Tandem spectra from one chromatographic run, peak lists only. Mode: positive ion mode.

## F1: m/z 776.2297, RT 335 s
#	m/z	intensità (%)
1	223.0635	5
2	266.9997	4
3	281.0509	12
4	297.0823	5
5	299.0619	3
6	341.0172	11
7	355.0701	37
8	371.1002	37
9	429.0889	20
10	445.1215	20
11	503.1070	13
12	519.1377	5
13	741.1937	14
14	776.2313	100

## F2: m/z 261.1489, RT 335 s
#	m/z	intensità (%)
1	98.9765	100
2	99.9779	19
3	140.0052	34
4	140.9592	9
5	141.0063	15
6	141.0402	18
7	158.9956	21
8	159.0331	15
9	160.0011	27
10	160.0361	17
11	177.0089	8
12	201.0616	8
13	201.0961	10
14	201.1094	8

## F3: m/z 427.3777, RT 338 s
#	m/z	intensità (%)
1	88.1141	5
2	93.0658	7
3	97.0996	6
4	119.0809	8
5	139.1094	14
6	185.1181	80
7	194.7714	8
8	203.1252	32
9	315.2329	3
10	315.2585	25
11	410.4176	12
12	427.3722	100

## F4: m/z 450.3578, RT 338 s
#	m/z	intensità (%)
1	59.0624	100
2	60.0644	8
3	60.0721	4
4	60.0841	14
5	88.1115	7
6	88.1201	5
7	102.1263	10
8	149.0244	16
9	149.0373	9
10	390.3416	20
11	391.3614	83
12	408.3501	5
13	433.3208	22
14	433.3576	16

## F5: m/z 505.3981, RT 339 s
#	m/z	intensità (%)
1	59.0627	39
2	322.9880	7
3	342.9984	5
4	392.2875	14
5	433.2797	11
6	444.9543	9
7	470.3624	3
8	505.3934	100

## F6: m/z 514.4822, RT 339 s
#	m/z	intensità (%)
1	57.0743	4
2	88.1133	100
3	115.0384	11
4	149.0239	3
5	155.0312	4
6	369.3476	6
7	454.1725	14
8	479.3227	7
9	514.4784	59

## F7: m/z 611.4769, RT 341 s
#	m/z	intensità (%)
1	59.0625	11
2	282.0482	3
3	355.0687	16
4	383.1400	10
5	384.3344	10
6	439.2059	25
7	495.2764	27
8	551.3141	24
9	551.3409	55
10	611.4727	100

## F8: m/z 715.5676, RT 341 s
#	m/z	intensità (%)
1	59.0612	2
2	184.0730	48
3	383.3406	7
4	715.5758	100

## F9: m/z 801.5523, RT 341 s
#	m/z	intensità (%)
1	203.1425	4
2	219.1740	100
3	728.4600	5
4	784.5247	26
5	801.5493	66

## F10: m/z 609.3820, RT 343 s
#	m/z	intensità (%)
1	59.0628	10
2	241.1261	2
3	357.0557	1
4	383.1432	6
5	383.3448	5
6	442.9913	1
7	489.2552	3
8	489.2784	5
9	507.2572	1
10	574.5002	2
11	592.4747	3
12	609.3766	100

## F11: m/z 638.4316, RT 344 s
#	m/z	intensità (%)
1	88.1123	22
2	215.1423	3
3	223.0531	7
4	271.2080	4
5	335.1792	5
6	369.3599	4
7	453.1125	7
8	509.1873	15
9	565.2524	9
10	565.2733	4
11	603.4911	3
12	621.3069	100
13	621.3615	3
14	638.4312	96

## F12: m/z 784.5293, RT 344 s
#	m/z	intensità (%)
1	184.0732	32
2	203.1430	4
3	203.1772	3
4	209.0807	2
5	219.1752	100
6	367.3281	5
7	369.3499	27
8	399.1990	4
9	604.2993	3
10	728.4752	2
11	731.5334	2
12	742.4185	2
13	749.5359	8
14	766.5337	7

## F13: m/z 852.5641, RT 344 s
#	m/z	intensità (%)
1	69.0470	6
2	184.0738	8
3	369.3486	1
4	793.4673	2
5	834.5949	48
6	849.8940	1
7	852.5665	100

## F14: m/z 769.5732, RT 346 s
#	m/z	intensità (%)
1	184.0739	13
2	365.1975	2
3	367.3389	17
4	368.3391	17
5	369.3498	23
6	369.3684	3
7	370.3549	17
8	383.3339	10
9	384.2144	7
10	709.5809	2
11	766.8076	5
12	769.5682	100

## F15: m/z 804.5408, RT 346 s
#	m/z	intensità (%)
1	184.0755	10
2	219.1741	86
3	220.1780	100
4	221.1806	39
5	222.1862	5
6	369.3537	3
7	413.2589	3
8	413.2748	2
9	414.2690	4
10	786.5587	3
11	787.5356	37

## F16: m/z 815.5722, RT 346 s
#	m/z	intensità (%)
1	184.0744	55
2	185.0687	19
3	219.1725	100
4	220.1772	10
5	369.3488	4
6	545.2896	11
7	724.4386	25
8	757.5446	67
9	757.5782	13
10	797.5948	13

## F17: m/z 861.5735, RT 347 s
#	m/z	intensità (%)
1	184.0793	3
2	219.1733	56
3	223.1379	3
4	468.2035	15
5	575.2478	5
6	575.2748	5
7	631.3218	28
8	686.3668	6
9	770.5092	43
10	801.4178	32
11	801.5419	100
12	801.5876	6
13	806.4981	19
14	844.5355	26

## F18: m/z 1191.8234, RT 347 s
#	m/z	intensità (%)
1	219.1748	30
2	728.4632	3
3	784.5234	11
4	801.5537	100
5	1191.8331	3

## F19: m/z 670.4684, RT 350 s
#	m/z	intensità (%)
1	105.0709	11
2	267.2620	3
3	279.0967	3
4	369.3354	3
5	369.3568	14
6	413.3267	8
7	533.3828	6
8	547.3413	4
9	547.3687	2
10	566.4607	3
11	635.4567	2
12	653.4395	100
13	653.4927	4
14	670.4644	67

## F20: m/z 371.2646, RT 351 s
#	m/z	intensità (%)
1	59.0624	3
2	118.9218	7
3	129.0536	3
4	162.9460	17
5	180.9600	9
6	222.0210	6
7	240.0306	7
8	264.2634	11
9	264.2780	3
10	268.2639	10
11	268.9745	2
12	354.3733	12
13	362.2617	22
14	371.2657	100

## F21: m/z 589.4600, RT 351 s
#	m/z	intensità (%)
1	59.0634	19
2	370.3560	2
3	589.4606	100

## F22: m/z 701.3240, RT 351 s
#	m/z	intensità (%)
1	184.0756	100
2	333.2318	19
3	383.3353	82
4	666.5005	54
5	666.5296	54

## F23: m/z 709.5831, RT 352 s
#	m/z	intensità (%)
1	496.5009	1
2	502.5045	2
3	520.5155	2
4	526.5193	22
5	650.5110	35
6	709.5842	100

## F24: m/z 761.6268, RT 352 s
#	m/z	intensità (%)
1	184.0727	26
2	703.5739	100

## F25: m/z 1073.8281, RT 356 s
#	m/z	intensità (%)
1	666.4771	3
2	682.4742	2
3	722.5475	6
4	723.0411	3
5	725.5545	16
6	726.5625	2
7	727.5722	1
8	804.5386	2
9	805.5602	2
10	814.0753	2
11	829.5280	1
12	865.5072	2
13	1013.4868	1
14	1073.8293	100

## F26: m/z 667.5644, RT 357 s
#	m/z	intensità (%)
1	59.0635	100
2	299.1064	11
3	337.2639	15
4	369.3455	77
5	370.3551	32
6	413.2777	26
7	570.4466	50
8	583.2363	15
9	607.3152	26
10	607.3795	26
11	649.4477	21
12	649.5196	11
13	650.3130	16
14	650.4415	16

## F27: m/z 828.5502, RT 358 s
#	m/z	intensità (%)
1	146.9816	1
2	184.0736	2
3	627.5369	1
4	645.4812	11
5	769.4716	10
6	810.5981	5
7	811.5397	1
8	828.5463	100

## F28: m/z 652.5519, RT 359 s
#	m/z	intensità (%)
1	135.1147	3
2	161.1306	3
3	243.2105	6
4	261.2234	13
5	335.2554	11
6	335.2721	7
7	339.2873	29
8	367.3362	13
9	369.3502	8
10	385.3359	4
11	599.5030	47
12	617.5164	100
13	635.4631	3
14	652.5474	12

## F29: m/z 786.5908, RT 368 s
#	m/z	intensità (%)
1	149.0229	1
2	184.0717	11
3	347.1731	1
4	367.3339	4
5	369.3510	12
6	379.1982	1
7	396.2467	1
8	715.5408	1
9	733.5535	1
10	751.5507	2
11	768.5634	1
12	769.5392	2
13	769.5842	1
14	786.5906	100

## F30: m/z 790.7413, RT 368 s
#	m/z	intensità (%)
1	184.0727	11
2	369.3505	100
3	370.3567	4
4	383.3236	3
5	386.3737	3
6	387.3685	3
7	391.2937	3
8	404.3862	33
9	732.5532	47
10	790.7434	4

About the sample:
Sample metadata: method: reversed phase LC-QTOF; run type: pooled QC
Study: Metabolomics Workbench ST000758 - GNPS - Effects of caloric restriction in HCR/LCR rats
